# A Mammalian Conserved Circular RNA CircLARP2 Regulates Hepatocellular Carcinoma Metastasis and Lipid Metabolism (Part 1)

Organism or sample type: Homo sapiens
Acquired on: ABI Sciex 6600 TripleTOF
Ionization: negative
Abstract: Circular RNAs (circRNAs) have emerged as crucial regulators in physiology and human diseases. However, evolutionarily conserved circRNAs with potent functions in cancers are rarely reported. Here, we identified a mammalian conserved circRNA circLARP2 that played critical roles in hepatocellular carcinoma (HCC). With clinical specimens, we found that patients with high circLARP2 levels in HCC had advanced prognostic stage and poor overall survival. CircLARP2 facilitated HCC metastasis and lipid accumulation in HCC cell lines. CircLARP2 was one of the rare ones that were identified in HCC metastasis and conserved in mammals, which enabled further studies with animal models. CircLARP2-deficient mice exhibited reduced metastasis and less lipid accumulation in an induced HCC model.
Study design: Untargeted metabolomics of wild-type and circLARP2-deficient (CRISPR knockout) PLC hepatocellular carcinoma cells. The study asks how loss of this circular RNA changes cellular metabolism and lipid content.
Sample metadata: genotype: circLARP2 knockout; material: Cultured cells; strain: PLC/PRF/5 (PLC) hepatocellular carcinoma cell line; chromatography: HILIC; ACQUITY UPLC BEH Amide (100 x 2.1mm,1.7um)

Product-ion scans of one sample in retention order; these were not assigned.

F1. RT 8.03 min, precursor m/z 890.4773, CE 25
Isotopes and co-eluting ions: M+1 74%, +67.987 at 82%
{"mz": [77.9350, 78.9584, 164.1967, 170.1159, 170.8737, 177.9229, 199.0906, 224.9549, 267.9689, 548.2357],
 "RelativeIntensity": [14, 14, 12, 12, 13, 16, 15, 13, 100, 39]}

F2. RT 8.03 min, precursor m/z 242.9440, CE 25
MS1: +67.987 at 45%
{"mz": [146.9607, 174.9560],
 "RelativeIntensity": [25, 100]}

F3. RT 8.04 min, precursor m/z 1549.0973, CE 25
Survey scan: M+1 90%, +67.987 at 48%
{"mz": [94.5006, 108.8499, 168.0433, 224.2387, 253.2163, 685.5315],
 "RelativeIntensity": [6, 6, 8, 6, 8, 100]}

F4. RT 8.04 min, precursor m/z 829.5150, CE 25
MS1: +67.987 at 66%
{"mz": [128.9597, 152.9954, 204.8584, 255.2347, 256.2386, 413.7150, 519.2629, 591.2601, 685.5333],
 "RelativeIntensity": [46, 38, 21, 39, 32, 22, 31, 30, 100]}

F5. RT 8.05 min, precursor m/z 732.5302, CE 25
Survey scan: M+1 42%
{"mz": [88.8909, 89.0235, 234.0201, 243.1982, 253.2183, 271.2289, 281.2498, 285.7635, 308.8040, 403.0070, 506.4601, 686.5115, 732.5212],
 "RelativeIntensity": [12, 12, 11, 14, 47, 100, 27, 13, 11, 12, 13, 15, 14]}

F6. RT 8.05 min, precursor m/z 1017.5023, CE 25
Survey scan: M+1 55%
{"mz": [76.1006, 112.9849, 142.8439, 180.9732, 248.9616, 738.4895, 809.7703],
 "RelativeIntensity": [11, 100, 12, 31, 35, 15, 12]}

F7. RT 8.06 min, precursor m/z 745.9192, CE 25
{"mz": [78.9582, 168.0429, 685.5319, 686.5355],
 "RelativeIntensity": [10, 31, 100, 36]}

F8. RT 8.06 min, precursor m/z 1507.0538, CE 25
{"mz": [102.9560, 152.9952, 185.5452, 216.7554, 239.1880, 247.9612, 255.2337, 301.9475, 323.1871, 391.2277, 685.5371, 719.4709, 806.5013, 1076.3668],
 "RelativeIntensity": [48, 46, 23, 22, 21, 23, 100, 39, 21, 56, 27, 63, 57, 24]}

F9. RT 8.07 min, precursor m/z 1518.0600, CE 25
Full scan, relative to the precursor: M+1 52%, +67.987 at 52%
{"mz": [83.6820, 83.7923, 99.0090, 112.9849, 113.9878, 118.2477, 685.5329, 686.5351, 871.3504, 1042.5461, 1353.4187],
 "RelativeIntensity": [4, 4, 4, 100, 6, 5, 18, 19, 5, 5, 5]}

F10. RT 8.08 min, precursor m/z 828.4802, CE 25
{"mz": [152.9956, 255.2337, 391.2282, 419.0202, 518.2531, 828.4871],
 "RelativeIntensity": [71, 96, 51, 14, 49, 100]}

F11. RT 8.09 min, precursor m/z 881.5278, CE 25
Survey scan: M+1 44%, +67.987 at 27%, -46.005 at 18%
{"mz": [78.9582, 112.9849, 180.9734, 234.8832, 273.9494, 685.5339, 749.7364],
 "RelativeIntensity": [2, 100, 9, 2, 2, 8, 3]}

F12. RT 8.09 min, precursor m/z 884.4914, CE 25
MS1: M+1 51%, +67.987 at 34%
{"mz": [112.9850, 152.9956, 175.8249, 180.9735, 241.0121, 259.2672, 281.2502, 282.2539, 303.2341, 304.2378, 596.9299, 879.5414],
 "RelativeIntensity": [100, 3, 2, 9, 9, 2, 5, 4, 6, 4, 2, 2]}

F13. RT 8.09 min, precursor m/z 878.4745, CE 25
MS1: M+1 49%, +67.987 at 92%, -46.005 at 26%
{"mz": [78.0739, 118.9657, 146.9606, 174.9561, 274.6936, 333.9962, 825.5033, 843.8822],
 "RelativeIntensity": [3, 4, 27, 100, 3, 3, 3, 3]}

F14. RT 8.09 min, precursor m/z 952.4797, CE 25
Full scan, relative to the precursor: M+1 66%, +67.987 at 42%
{"mz": [112.9849, 180.9737, 248.9615, 813.1182, 903.9803],
 "RelativeIntensity": [100, 13, 7, 5, 5]}

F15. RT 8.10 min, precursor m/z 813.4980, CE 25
{"mz": [112.9850, 685.5327],
 "RelativeIntensity": [100, 9]}

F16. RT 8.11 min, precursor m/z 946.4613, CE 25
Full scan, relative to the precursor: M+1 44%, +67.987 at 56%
{"mz": [122.8324, 146.9606, 174.9559, 242.9445, 301.9490, 527.0019],
 "RelativeIntensity": [3, 8, 100, 9, 6, 3]}

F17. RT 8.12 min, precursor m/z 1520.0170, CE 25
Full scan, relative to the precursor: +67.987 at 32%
{"mz": [86.5793, 112.9849, 253.2184, 321.9430, 329.7005, 478.8188, 487.7384, 688.4901, 728.7574, 1085.1506],
 "RelativeIntensity": [4, 100, 8, 5, 4, 4, 5, 10, 5, 4]}

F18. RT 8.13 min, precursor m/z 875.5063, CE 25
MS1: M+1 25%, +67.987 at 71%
{"mz": [102.9560, 146.9610, 152.9966, 174.9557, 241.0124, 255.2329, 293.2211, 301.9048, 419.3236, 512.1284, 515.1777, 594.7849, 807.5052],
 "RelativeIntensity": [15, 24, 8, 100, 14, 11, 7, 16, 7, 7, 8, 7, 46]}

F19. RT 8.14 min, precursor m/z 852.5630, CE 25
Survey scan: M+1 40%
{"mz": [170.1055, 174.9564, 197.1188, 199.1341, 215.1295, 229.1448, 255.2341, 301.8950, 801.0558],
 "RelativeIntensity": [7, 8, 8, 22, 15, 16, 100, 10, 7]}

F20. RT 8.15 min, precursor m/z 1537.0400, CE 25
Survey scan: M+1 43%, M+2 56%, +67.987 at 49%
{"mz": [152.9962, 241.0123, 253.2173, 281.2488, 282.2571, 331.6963, 336.3718, 417.2450, 418.2430, 435.2546, 745.4859, 746.4882, 833.5192, 1294.8748],
 "RelativeIntensity": [12, 17, 12, 45, 8, 8, 9, 26, 8, 10, 10, 11, 100, 10]}

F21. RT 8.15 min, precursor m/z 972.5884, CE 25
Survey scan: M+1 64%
{"mz": [112.9849, 200.7633, 301.9010, 862.8659],
 "RelativeIntensity": [100, 28, 57, 39]}

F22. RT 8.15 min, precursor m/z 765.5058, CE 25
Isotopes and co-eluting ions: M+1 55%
{"mz": [159.0040, 253.2189, 303.2352, 345.2448, 522.8845, 652.8977],
 "RelativeIntensity": [95, 95, 93, 98, 100, 93]}

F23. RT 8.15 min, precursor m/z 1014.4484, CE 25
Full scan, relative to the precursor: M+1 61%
{"mz": [132.9460, 133.8687, 174.9558, 242.9442, 538.0172, 609.1791, 956.0108],
 "RelativeIntensity": [7, 6, 100, 33, 8, 8, 7]}

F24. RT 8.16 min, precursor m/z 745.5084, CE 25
{"mz": [78.9582, 152.9958, 168.0429, 253.2179, 279.2345, 281.2498, 685.5317, 745.5041],
 "RelativeIntensity": [7, 3, 21, 4, 2, 8, 100, 4]}

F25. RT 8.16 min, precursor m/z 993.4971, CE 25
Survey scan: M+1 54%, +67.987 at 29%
{"mz": [223.0008, 241.0132, 255.2336, 303.2341, 391.2289, 553.2822, 857.5226],
 "RelativeIntensity": [6, 19, 19, 21, 15, 9, 100]}

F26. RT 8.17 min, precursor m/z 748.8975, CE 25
{"mz": [168.0427, 225.1865, 227.2021, 228.2046, 253.2180, 254.2216, 452.2799, 688.4949, 689.4972],
 "RelativeIntensity": [3, 3, 59, 4, 100, 9, 4, 31, 11]}

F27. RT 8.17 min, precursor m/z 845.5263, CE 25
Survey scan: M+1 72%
{"mz": [128.0997, 152.9957, 241.0121, 279.2360, 293.2505, 301.9025, 307.2643, 324.1609, 327.2356, 462.9144, 514.3173, 524.9712, 710.7689, 845.5264],
 "RelativeIntensity": [19, 20, 43, 23, 21, 20, 100, 19, 45, 20, 21, 25, 21, 93]}

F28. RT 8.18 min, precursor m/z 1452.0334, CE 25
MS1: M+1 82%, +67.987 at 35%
{"mz": [120.0695, 227.2020, 253.2180, 301.9022, 688.4958, 766.4937, 1160.9172],
 "RelativeIntensity": [8, 73, 100, 17, 88, 10, 9]}

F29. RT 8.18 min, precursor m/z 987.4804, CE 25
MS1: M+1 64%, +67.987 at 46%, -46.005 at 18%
{"mz": [118.8418, 189.1953, 236.9497, 254.9596, 324.9665, 371.0088, 399.0020, 417.0135, 490.0226, 609.2372, 655.2423, 657.2420, 703.2506, 793.8404],
 "RelativeIntensity": [5, 6, 14, 11, 7, 12, 34, 100, 6, 15, 25, 10, 11, 7]}

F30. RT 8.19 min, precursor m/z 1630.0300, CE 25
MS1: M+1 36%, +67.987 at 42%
{"mz": [78.9584, 88.0550, 131.7458, 170.5883, 241.0130, 255.2333, 301.9052, 372.6893, 612.1631, 857.5284, 858.5298, 897.7460],
 "RelativeIntensity": [16, 13, 13, 12, 27, 21, 31, 14, 13, 100, 87, 14]}
